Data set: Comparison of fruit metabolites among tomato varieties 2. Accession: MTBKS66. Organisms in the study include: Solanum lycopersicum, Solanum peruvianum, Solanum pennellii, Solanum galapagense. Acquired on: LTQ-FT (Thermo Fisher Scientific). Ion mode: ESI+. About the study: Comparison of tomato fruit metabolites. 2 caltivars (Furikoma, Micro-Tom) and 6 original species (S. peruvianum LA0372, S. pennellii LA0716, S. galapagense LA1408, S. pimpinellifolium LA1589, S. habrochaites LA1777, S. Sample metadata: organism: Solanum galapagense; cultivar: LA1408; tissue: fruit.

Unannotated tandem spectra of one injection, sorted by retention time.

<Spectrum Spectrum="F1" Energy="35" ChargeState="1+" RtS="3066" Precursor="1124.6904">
<productMz>1106.6179 1105.6973 1096.6268 1066.5635 1065.5621 1038.7002 995.5933</productMz>
<relInt>2286 747 341 10000 3164 348 646</relInt>
</Spectrum>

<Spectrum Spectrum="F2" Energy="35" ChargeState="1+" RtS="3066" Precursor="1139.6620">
<productMz>1121.5981 1082.4734 1081.5231 1010.4688</productMz>
<relInt>3506 333 10000 432</relInt>
</Spectrum>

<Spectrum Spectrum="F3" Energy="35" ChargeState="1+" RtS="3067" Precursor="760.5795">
<productMz>742.5942 737.2552 735.0189 717.5383 688.8289 631.8829 620.5226 619.4357 618.0295 601.6013 576.8978 575.2874 547.1337 504.4824 498.5880 497.4653 496.5330 480.3664 479.3381 459.2791 441.0909 439.0784 415.0664 397.2470 353.1780 309.3705</productMz>
<relInt>574 321 479 601 367 657 662 5132 1129 764 334 427 10000 1986 2031 928 562 1692 399 561 577 1321 714 421 1394 398</relInt>
</Spectrum>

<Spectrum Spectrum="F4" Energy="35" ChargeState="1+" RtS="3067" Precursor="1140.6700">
<productMz>1122.5858 1121.7393 1082.5885 1081.6384 1054.5896 1011.6372</productMz>
<relInt>4199 1443 10000 3665 316 371</relInt>
</Spectrum>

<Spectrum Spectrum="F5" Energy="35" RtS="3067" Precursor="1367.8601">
<productMz>1110.5171 928.7692 913.8602 502.9497</productMz>
<relInt>2986 10000 1959 2327</relInt>
</Spectrum>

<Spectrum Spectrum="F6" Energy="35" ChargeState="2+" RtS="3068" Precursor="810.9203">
<productMz>1222.5734 1221.6072 1166.5168 1165.5049 1164.4624 1066.3407 1065.4265 995.5256 994.3849 801.3552 793.4388 792.7054 788.5013 787.8565 737.0513 736.3408 727.7044 723.4249 722.5705 680.5399 679.8629 666.1132 665.2090 657.7180 538.3351 456.3284 421.2836 308.2610</productMz>
<relInt>1202 1277 425 1497 2825 989 1098 423 844 453 1367 825 1592 1816 9922 10000 1737 427 2469 4780 7466 3403 405 540 541 446 391 481</relInt>
</Spectrum>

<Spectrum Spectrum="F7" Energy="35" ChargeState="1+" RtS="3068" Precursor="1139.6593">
<productMz>1121.5747 1081.5487 1053.6599 1010.4567</productMz>
<relInt>4128 10000 355 371</relInt>
</Spectrum>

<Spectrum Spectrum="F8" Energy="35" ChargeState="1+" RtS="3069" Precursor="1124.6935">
<productMz>1106.6677 1106.0425 1096.6378 1067.6439 1066.6086 1065.7396 1038.6765 995.5437</productMz>
<relInt>1975 585 319 335 10000 1748 302 738</relInt>
</Spectrum>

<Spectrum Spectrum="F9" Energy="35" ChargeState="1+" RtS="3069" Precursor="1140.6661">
<productMz>1122.5999 1121.7432 1112.5319 1082.5925 1081.6926 1011.5605</productMz>
<relInt>4309 895 347 10000 3093 432</relInt>
</Spectrum>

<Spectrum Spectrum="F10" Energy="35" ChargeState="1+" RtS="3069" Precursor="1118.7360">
<productMz>1082.1827 1075.7358 1030.4716 1018.5837 986.7314 972.1205 890.4042 862.4938 838.1113 837.3796 819.8566 780.2148 778.5936 680.0090 634.0667 509.1003 496.4950 478.3615 419.4692</productMz>
<relInt>1753 3557 2168 1041 1187 947 1635 599 1329 999 928 734 1753 918 3372 1422 10000 3335 2749</relInt>
</Spectrum>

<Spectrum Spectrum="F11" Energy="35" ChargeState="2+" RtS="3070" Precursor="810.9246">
<productMz>1222.5037 1221.5294 1165.5061 1164.5435 1066.4425 1065.4551 801.5745 793.8172 793.0706 788.0203 737.3937 736.5721 727.6977 723.0894 722.3437 680.9583 680.0481 666.1359</productMz>
<relInt>590 559 970 1951 410 692 406 311 704 1672 1160 10000 352 895 565 764 5957 1547</relInt>
</Spectrum>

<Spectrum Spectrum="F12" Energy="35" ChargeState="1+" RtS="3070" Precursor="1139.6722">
<productMz>1121.5610 1082.5215 1081.5887 1010.5720</productMz>
<relInt>3796 421 10000 446</relInt>
</Spectrum>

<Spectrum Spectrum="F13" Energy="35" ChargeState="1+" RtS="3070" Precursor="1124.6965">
<productMz>1106.6445 1106.0409 1067.5847 1066.5038 1038.6698 995.5535</productMz>
<relInt>2120 343 374 10000 376 597</relInt>
</Spectrum>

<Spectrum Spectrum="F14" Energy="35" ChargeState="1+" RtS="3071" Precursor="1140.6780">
<productMz>1122.6025 1121.5956 1082.5891 1081.6199 1054.5746 1011.5840 1010.6851</productMz>
<relInt>4167 2754 10000 7983 327 380 388</relInt>
</Spectrum>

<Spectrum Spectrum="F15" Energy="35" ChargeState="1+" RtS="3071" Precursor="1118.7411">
<productMz>1100.4915 1099.3198 985.4163 902.1909 875.2720 790.6359 780.7617 763.4031 698.6279 643.1737 638.3834 510.7534 509.4186 496.3887 430.2359 419.2283</productMz>
<relInt>2291 1481 1255 501 572 930 1050 2054 1230 464 894 967 392 10000 699 2781</relInt>
</Spectrum>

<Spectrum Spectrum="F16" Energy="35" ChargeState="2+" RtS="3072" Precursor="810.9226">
<productMz>1222.4678 1221.5481 1166.5583 1165.4612 1164.4624 1066.5298 1065.4314 994.3631 794.0125 793.1567 788.4398 787.8362 736.9982 736.2834 728.4128 727.5411 722.5961 680.5191 679.8099 666.0516 555.2631 538.3683 439.1105 308.2140</productMz>
<relInt>853 955 457 1428 2568 657 1522 544 854 1025 1691 1843 8872 10000 420 595 2325 4268 5723 2157 352 328 367 314</relInt>
</Spectrum>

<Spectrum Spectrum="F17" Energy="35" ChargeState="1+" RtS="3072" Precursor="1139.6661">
<productMz>1121.5649 1081.5063 1010.4697</productMz>
<relInt>3716 10000 408</relInt>
</Spectrum>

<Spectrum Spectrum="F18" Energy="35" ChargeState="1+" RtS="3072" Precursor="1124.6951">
<productMz>1106.5941 1105.6681 1096.5947 1066.6010 1065.6115 1038.6653 995.5889 994.6128</productMz>
<relInt>2426 1444 376 10000 6655 390 643 499</relInt>
</Spectrum>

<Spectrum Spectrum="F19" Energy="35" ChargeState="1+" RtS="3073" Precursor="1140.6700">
<productMz>1122.4762 1083.6572 1082.5706 1081.5029 1011.5511</productMz>
<relInt>4558 407 10000 1476 345</relInt>
</Spectrum>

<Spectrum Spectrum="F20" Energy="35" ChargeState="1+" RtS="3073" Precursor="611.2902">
<productMz>594.2658 579.2505 578.4108 450.2388 449.2510 448.1902 438.2882 437.2674 436.1908 399.2863 398.2338 397.1969 370.2520 369.2288 368.3024 367.2894 366.3064 365.2538 237.1825 236.2162 197.1689 196.1460 195.0905</productMz>
<relInt>398 4548 490 10000 5854 1890 970 1040 412 7700 5605 3110 782 673 634 1092 836 481 490 508 311 904 1040</relInt>
</Spectrum>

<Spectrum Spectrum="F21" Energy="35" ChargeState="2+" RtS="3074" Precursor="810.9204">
<productMz>1221.5801 1165.4236 1164.4878 1066.4102 1065.3816 994.3435 793.1335 788.9532 788.0211 737.3979 736.5453 723.3429 722.5154 680.9322 680.0198 671.2707 666.3779 665.7587</productMz>
<relInt>1057 1038 1910 419 846 574 1250 467 1285 1356 10000 402 1257 642 6074 468 544 880</relInt>
</Spectrum>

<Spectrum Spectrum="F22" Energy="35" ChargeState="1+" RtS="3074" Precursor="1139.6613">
<productMz>1121.5582 1082.4724 1081.5437 1010.4203</productMz>
<relInt>3477 347 10000 470</relInt>
</Spectrum>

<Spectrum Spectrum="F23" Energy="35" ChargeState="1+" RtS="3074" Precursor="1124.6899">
<productMz>1106.6405 1105.7295 1096.6869 1067.5538 1066.5687 1065.5823 1038.6514 995.6265 994.5326</productMz>
<relInt>2367 1063 392 302 10000 3999 348 634 354</relInt>
</Spectrum>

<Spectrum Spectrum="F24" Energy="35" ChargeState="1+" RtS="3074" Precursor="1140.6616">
<productMz>1122.5498 1121.5659 1112.6072 1082.5698 1081.5381 1011.5115</productMz>
<relInt>4065 2307 312 10000 6406 445</relInt>
</Spectrum>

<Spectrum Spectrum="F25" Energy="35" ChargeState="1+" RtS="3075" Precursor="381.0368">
<productMz>312.9617 311.9716</productMz>
<relInt>10000 2773</relInt>
</Spectrum>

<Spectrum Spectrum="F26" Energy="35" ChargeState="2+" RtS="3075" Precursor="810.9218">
<productMz>1222.6382 1221.4368 1165.5470 1164.5023 1066.4202 1065.4417 994.4631 801.6483 793.1324 788.4807 787.8437 737.4763 736.5512 727.7394 723.1036 722.3482 680.4637 679.7874 666.5916 665.7864</productMz>
<relInt>419 573 939 1819 392 838 384 408 685 1006 909 1260 10000 493 920 829 2415 2681 907 737</relInt>
</Spectrum>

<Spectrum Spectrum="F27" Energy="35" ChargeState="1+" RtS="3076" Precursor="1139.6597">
<productMz>1121.5471 1081.5623 1053.5780 1010.4384</productMz>
<relInt>3643 10000 339 462</relInt>
</Spectrum>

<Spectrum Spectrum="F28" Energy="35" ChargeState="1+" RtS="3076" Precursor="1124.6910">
<productMz>1106.6753 1105.7585 1096.5944 1066.5930 1065.7048 1038.5985 995.5862</productMz>
<relInt>2505 542 417 10000 2778 409 663</relInt>
</Spectrum>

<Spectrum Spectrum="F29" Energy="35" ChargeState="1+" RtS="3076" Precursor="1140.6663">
<productMz>1122.5913 1121.6255 1082.5876 1081.5696 1011.6313 1010.5586</productMz>
<relInt>3630 3760 8755 10000 384 382</relInt>
</Spectrum>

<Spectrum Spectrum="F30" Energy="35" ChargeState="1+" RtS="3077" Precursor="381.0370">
<productMz>313.0003 312.0294</productMz>
<relInt>10000 3577</relInt>
</Spectrum>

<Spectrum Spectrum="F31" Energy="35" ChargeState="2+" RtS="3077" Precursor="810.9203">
<productMz>1223.8071 1222.5038 1221.5139 1166.4968 1165.5217 1164.5481 1066.5258 1065.4052 994.4466 801.5757 794.0001 793.2025 788.6149 787.7994 736.9661 736.2986 727.6951 723.3975 722.6203 681.5538 680.4638 679.8266 665.9962 657.8690 609.1301 456.2551 364.5627 308.2138</productMz>
<relInt>368 798 1156 570 1708 3591 632 1110 1113 462 449 1418 2386 1655 9463 10000 899 489 2461 312 4155 5244 2279 349 309 413 320 358</relInt>
</Spectrum>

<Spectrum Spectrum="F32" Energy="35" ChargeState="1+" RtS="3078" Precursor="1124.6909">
<productMz>1106.6801 1106.0481 1096.5547 1067.4908 1066.5624 1065.5864 1038.6426 995.6335</productMz>
<relInt>1737 1271 413 303 10000 2467 429 635</relInt>
</Spectrum>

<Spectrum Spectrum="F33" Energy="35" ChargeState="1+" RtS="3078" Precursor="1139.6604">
<productMz>1121.6096 1111.5305 1082.6656 1081.5369 1053.4873 1010.5430</productMz>
<relInt>4001 308 316 10000 354 363</relInt>
</Spectrum>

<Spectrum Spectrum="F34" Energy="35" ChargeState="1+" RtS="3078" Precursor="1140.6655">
<productMz>1122.5925 1121.6423 1082.5947 1081.6013 1054.5879 1011.6305</productMz>
<relInt>3953 2678 10000 6895 326 402</relInt>
</Spectrum>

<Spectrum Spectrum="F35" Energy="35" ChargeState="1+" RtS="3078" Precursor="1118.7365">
<productMz>1091.5525 1075.5679 987.6758 876.4866 839.6780 797.2263 795.7698 777.7309 678.3446 673.0313 606.2278 496.5710 421.3936</productMz>
<relInt>1148 1137 1321 994 1000 385 1548 713 897 636 1777 10000 1220</relInt>
</Spectrum>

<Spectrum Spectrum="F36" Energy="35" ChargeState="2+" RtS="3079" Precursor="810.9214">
<productMz>1222.5469 1221.5231 1165.4817 1164.5110 1066.4921 1065.4816 994.4426 801.6579 794.0372 793.2393 788.5615 787.8447 737.4464 736.5915 727.6915 722.6142 680.9012 680.0439 666.0187</productMz>
<relInt>464 780 953 1719 359 632 417 342 327 721 862 1173 758 10000 466 1234 478 4788 1078</relInt>
</Spectrum>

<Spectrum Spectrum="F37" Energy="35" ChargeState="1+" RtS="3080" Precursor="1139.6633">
<productMz>1121.5863 1081.5690 1010.5339</productMz>
<relInt>3821 10000 389</relInt>
</Spectrum>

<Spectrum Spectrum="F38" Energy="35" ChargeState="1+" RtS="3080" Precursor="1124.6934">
<productMz>1106.6296 1105.8447 1096.6235 1067.6035 1066.5885 1065.6465 995.5858</productMz>
<relInt>2218 747 396 446 10000 3027 670</relInt>
</Spectrum>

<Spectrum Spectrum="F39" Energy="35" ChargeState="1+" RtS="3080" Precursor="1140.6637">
<productMz>1122.6045 1121.7686 1112.5868 1082.6040 1081.7440 1011.4738</productMz>
<relInt>4114 2124 412 10000 6064 395</relInt>
</Spectrum>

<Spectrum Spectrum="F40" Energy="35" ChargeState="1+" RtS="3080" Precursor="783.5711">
<productMz>766.5894 765.2858 760.5789 751.1518 737.0966 723.5286 720.5527 671.4943 667.3032 642.5014 620.6171 613.3665 599.4545 588.7768 578.3315 574.2612 558.9442 554.7668 545.9058 521.2814 520.3593 505.4819 504.3597 503.4360 502.3917 500.7817 483.8734 462.4609</productMz>
<relInt>848 1221 645 682 1632 444 1218 714 568 1157 1147 1394 646 476 486 990 1986 1893 600 2411 1743 2119 826 4795 10000 1176 522 2983</relInt>
</Spectrum>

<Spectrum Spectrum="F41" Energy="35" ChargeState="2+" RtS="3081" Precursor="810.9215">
<productMz>1222.4990 1221.5096 1166.5242 1165.5549 1164.4440 1066.4119 1065.3625 994.4794 801.5472 793.4133 788.9870 788.0653 737.0168 736.3513 727.9150 722.7460 680.5236 679.8270 671.4779 666.1074 538.2786 308.2673</productMz>
<relInt>829 1113 310 1357 2913 728 1176 950 313 1761 377 3037 8057 10000 885 2341 3804 5088 324 2164 427 497</relInt>
</Spectrum>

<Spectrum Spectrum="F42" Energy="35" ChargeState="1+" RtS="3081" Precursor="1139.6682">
<productMz>1121.6089 1082.6277 1081.5818 1053.5273 1010.5201</productMz>
<relInt>3879 416 10000 318 334</relInt>
</Spectrum>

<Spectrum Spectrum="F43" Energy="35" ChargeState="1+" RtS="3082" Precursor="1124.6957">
<productMz>1106.6157 1105.6500 1096.6089 1067.6620 1066.6194 1065.6440 995.5914 994.6624</productMz>
<relInt>2617 861 372 327 10000 3894 717 303</relInt>
</Spectrum>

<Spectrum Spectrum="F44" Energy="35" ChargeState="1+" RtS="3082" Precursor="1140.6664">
<productMz>1122.6240 1121.7549 1112.4727 1082.5867 1081.5648 1011.6024</productMz>
<relInt>3542 1892 368 10000 3672 352</relInt>
</Spectrum>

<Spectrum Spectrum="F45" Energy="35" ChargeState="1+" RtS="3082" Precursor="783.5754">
<productMz>765.9105 765.2560 763.6148 761.4606 748.4619 737.9485 736.9969 727.6464 723.6473 676.6442 670.8586 662.5089 644.3047 583.5803 575.7784 559.0518 557.4018 556.7495 553.7995 527.3400 520.4173 505.3133 503.3478 502.2366 495.4293 478.2950 389.0801 351.2248</productMz>
<relInt>745 1113 762 1372 944 1302 959 928 1173 784 1533 755 717 909 707 10000 774 688 1600 1508 1031 2952 4922 6953 681 1042 1448 711</relInt>
</Spectrum>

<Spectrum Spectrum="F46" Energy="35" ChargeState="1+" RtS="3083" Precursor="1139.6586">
<productMz>1121.5863 1111.5940 1082.6609 1081.5477 1010.5515</productMz>
<relInt>3621 346 341 10000 416</relInt>
</Spectrum>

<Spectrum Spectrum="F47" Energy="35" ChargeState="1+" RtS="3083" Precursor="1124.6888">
<productMz>1106.5773 1105.6465 1096.6951 1095.6226 1066.6008 1065.6195 1038.6011 1037.6997 995.6050 994.5535</productMz>
<relInt>2322 2250 369 387 9639 10000 396 364 712 797</relInt>
</Spectrum>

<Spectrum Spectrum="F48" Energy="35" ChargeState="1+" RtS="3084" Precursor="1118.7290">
<productMz>1091.7415 1090.2814 1075.5884 1057.5691 1015.1638 989.9440 978.4227 954.4298 934.8158 921.3756 854.3156 791.7081 778.9320 769.3855 694.3167 581.3179 501.0486 496.5924 419.2993</productMz>
<relInt>3396 1279 1984 5928 3215 1278 6313 3738 4961 2223 5137 5938 1163 2881 4790 1787 887 10000 6450</relInt>
</Spectrum>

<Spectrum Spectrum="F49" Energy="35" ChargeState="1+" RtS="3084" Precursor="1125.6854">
<productMz>1107.6549 1106.6273 1096.6411 1067.6008 1066.6077 1065.8398 1039.6707 996.5894 995.6123</productMz>
<relInt>2864 2079 318 10000 8555 1118 436 592 639</relInt>
</Spectrum>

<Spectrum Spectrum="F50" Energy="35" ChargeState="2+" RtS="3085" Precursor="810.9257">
<productMz>1222.5098 1221.4617 1166.5975 1165.4813 1164.5061 1066.5229 1065.4823 995.4002 994.3686 801.5612 793.1183 789.0073 788.1364 737.0279 736.3765 727.9480 723.5433 722.5910 680.9037 680.0169 666.5693 665.8063 308.2714</productMz>
<relInt>608 1276 341 1385 2722 570 836 377 663 317 991 356 2500 7061 10000 806 372 1644 1283 7754 794 1053 432</relInt>
</Spectrum>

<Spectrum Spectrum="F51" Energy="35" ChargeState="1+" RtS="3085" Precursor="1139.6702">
<productMz>1121.5834 1111.5950 1082.5574 1081.5204 1010.4467</productMz>
<relInt>3723 308 301 10000 336</relInt>
</Spectrum>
